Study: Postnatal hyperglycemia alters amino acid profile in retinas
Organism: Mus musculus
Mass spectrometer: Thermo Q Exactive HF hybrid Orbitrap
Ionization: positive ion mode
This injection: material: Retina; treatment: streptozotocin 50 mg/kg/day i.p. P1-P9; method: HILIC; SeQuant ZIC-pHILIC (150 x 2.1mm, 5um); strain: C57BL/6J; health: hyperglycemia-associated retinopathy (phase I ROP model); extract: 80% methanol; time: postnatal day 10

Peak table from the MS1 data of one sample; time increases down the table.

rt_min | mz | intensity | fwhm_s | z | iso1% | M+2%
24.95 | 350.8477 | 7.0e4 | 10 | - | - | -
24.95 | 412.8481 | 5.6e4 | 9 | - | - | -
24.95 | 372.8295 | 5.2e4 | 9 | - | - | -
24.95 | 574.8054 | 4.7e4 | 9 | - | - | -
24.99 | 200.8937 | 3.8e5 | 12 | - | - | -
24.99 | 80.9544 | 9.1e4 | 24 | - | - | -
24.99 | 322.8317 | 6.4e4 | 10 | - | - | -
24.99 | 590.7793 | 5.5e4 | 9 | - | - | -
24.99 | 366.8217 | 5.3e4 | 10 | - | - | -
24.99 | 244.8835 | 5.1e4 | 10 | - | - | -
24.99 | 428.8221 | 5.1e4 | 10 | - | - | -
25.02 | 84.9119 | 2.4e5 | 31 | - | - | -
25.02 | 282.8392 | 2.1e5 | 10 | - | - | -
25.02 | 122.9457 | 1.6e5 | 20 | - | - | -
25.02 | 344.8396 | 9.2e4 | 10 | - | - | -
25.02 | 86.9092 | 9.0e4 | 28 | - | - | -
25.02 | 606.7532 | 5.8e4 | 9 | - | - | -
25.02 | 444.7960 | 5.7e4 | 9 | - | - | -
25.02 | 382.7954 | 4.8e4 | 10 | - | - | -
25.02 | 338.8057 | 4.6e4 | 10 | - | - | -
25.02 | 202.8917 | 4.3e4 | 13 | - | - | -
25.02 | 284.8373 | 4.2e4 | 10 | - | - | -
25.02 | 506.7967 | 4.2e4 | 9 | - | - | -
25.11 | 94.9131 | 1.2e5 | 14 | - | - | -
25.11 | 94.9463 | 7.1e4 | 8 | - | - | -
25.23 | 176.8324 | 2.4e5 | 9 | - | - | -
25.23 | 176.9161 | 1.2e5 | 4 | - | - | -
25.28 | 398.7694 | 6.6e4 | 35 | - | - | -
25.31 | 94.9467 | 3.9e5 | 10 | - | - | -
25.31 | 176.9175 | 3.7e5 | 16 | - | - | -
25.31 | 260.8572 | 2.3e5 | 39 | - | - | -
25.31 | 360.8133 | 1.9e5 | 35 | - | - | -
25.31 | 322.8575 | 1.5e5 | 39 | - | - | -
25.31 | 522.7705 | 9.0e4 | 34 | - | - | -
25.31 | 460.7698 | 8.5e4 | 41 | - | - | -
25.31 | 218.8656 | 8.5e4 | 41 | - | - | -
25.31 | 340.8356 | 4.3e4 | 23 | - | - | -
25.33 | 177.8783 | 3.7e5 | 11 | - | - | -
25.33 | 98.9263 | 1.8e5 | 27 | - | - | -
25.33 | 300.8111 | 9.9e4 | 38 | - | - | -
25.33 | 639.7042 | 4.5e4 | 20 | - | - | -
25.33 | 172.9194 | 4.4e4 | 40 | - | - | -
25.33 | 539.7477 | 4.0e4 | 17 | - | - | -
25.35 | 176.8322 | 4.0e5 | 17 | - | - | -
25.35 | 176.9162 | 2.5e5 | 9 | - | - | -
25.35 | 280.8274 | 9.9e4 | 21 | - | - | -
25.35 | 622.7267 | 9.6e4 | 40 | - | - | -
25.35 | 375.2139 | 6.2e4 | 44 | - | - | -
25.35 | 180.8774 | 6.2e4 | 22 | - | - | -
25.35 | 876.5693 | 5.3e4 | 24 | - | - | -
25.37 | 288.0063 | 9.5e4 | 56 | - | - | -
25.37 | 178.8293 | 8.7e4 | 9 | - | - | -
25.37 | 178.9154 | 7.7e4 | 8 | - | - | -
25.37 | 354.7793 | 7.3e4 | 34 | - | - | -
25.37 | 96.9107 | 6.5e4 | 10 | - | - | -
25.37 | 236.8375 | 6.5e4 | 20 | - | - | -
25.39 | 414.7433 | 3.8e5 | 20 | 1 | 6 | 44
25.39 | 298.8130 | 3.5e5 | 36 | - | - | -
25.39 | 640.6988 | 2.9e5 | 20 | 1 | 8 | 21
25.39 | 540.7423 | 2.7e5 | 20 | 1 | 9 | 18
25.39 | 576.7004 | 2.0e5 | 21 | 1 | 8 | 47
25.39 | 676.6565 | 1.7e5 | 21 | 1 | 13 | 56
25.39 | 372.7515 | 1.6e5 | 20 | - | - | -
25.39 | 380.7836 | 1.1e5 | 20 | - | - | -
25.39 | 838.6133 | 1.0e5 | 22 | 1 | 23 | 68
25.39 | 452.6991 | 9.6e4 | 20 | - | - | -
25.39 | 178.8304 | 8.2e4 | 29 | - | - | -
25.39 | 251.0538 | 7.0e4 | 48 | - | - | -
25.39 | 442.7837 | 6.6e4 | 18 | - | - | -
25.39 | 614.6560 | 5.7e4 | 21 | - | - | -
25.39 | 252.0492 | 5.1e4 | 51 | - | - | -
25.39 | 262.8553 | 5.0e4 | 39 | - | - | -
25.39 | 454.6969 | 4.5e4 | 20 | - | - | -
25.39 | 516.6980 | 4.4e4 | 20 | - | - | -
25.39 | 938.5693 | 4.1e4 | 18 | - | - | -
25.41 | 216.8675 | 4.7e5 | 40 | - | - | -
25.41 | 370.7534 | 3.9e5 | 21 | - | - | -
25.41 | 140.9174 | 2.8e5 | 27 | - | - | -
25.41 | 738.6572 | 2.0e5 | 21 | - | - | -
25.41 | 240.8733 | 1.4e5 | 24 | - | - | -
25.41 | 740.6554 | 1.3e5 | 20 | 1 | 12 | 24
25.41 | 422.8138 | 9.5e4 | 34 | - | - | -
25.41 | 776.6129 | 7.4e4 | 21 | 1 | 17 | 74
25.41 | 362.8114 | 6.0e4 | 35 | - | - | -
25.41 | 480.7397 | 5.8e4 | 20 | - | - | -
25.41 | 878.5678 | 3.7e4 | 25 | - | - | -
25.43 | 194.8766 | 9.7e4 | 37 | - | - | -
25.45 | 176.8333 | 3.7e5 | 11 | - | - | -
25.45 | 318.7832 | 9.9e4 | 22 | - | - | -
25.45 | 514.6999 | 9.8e4 | 20 | - | - | -
25.45 | 250.8429 | 7.1e4 | 32 | - | - | -
25.45 | 96.9457 | 5.5e4 | 15 | - | - | -
25.45 | 624.7247 | 4.3e4 | 35 | - | - | -
25.48 | 96.9452 | 6.4e4 | 12 | - | - | -
25.48 | 96.9112 | 6.0e4 | 17 | - | - | -
25.50 | 94.9470 | 3.7e5 | 10 | - | - | -
25.50 | 94.9139 | 2.6e5 | 7 | - | - | -
25.50 | 243.9803 | 2.0e5 | 52 | - | - | -
25.50 | 178.9165 | 8.1e4 | 22 | - | - | -
25.50 | 339.8349 | 7.9e4 | 21 | - | - | -
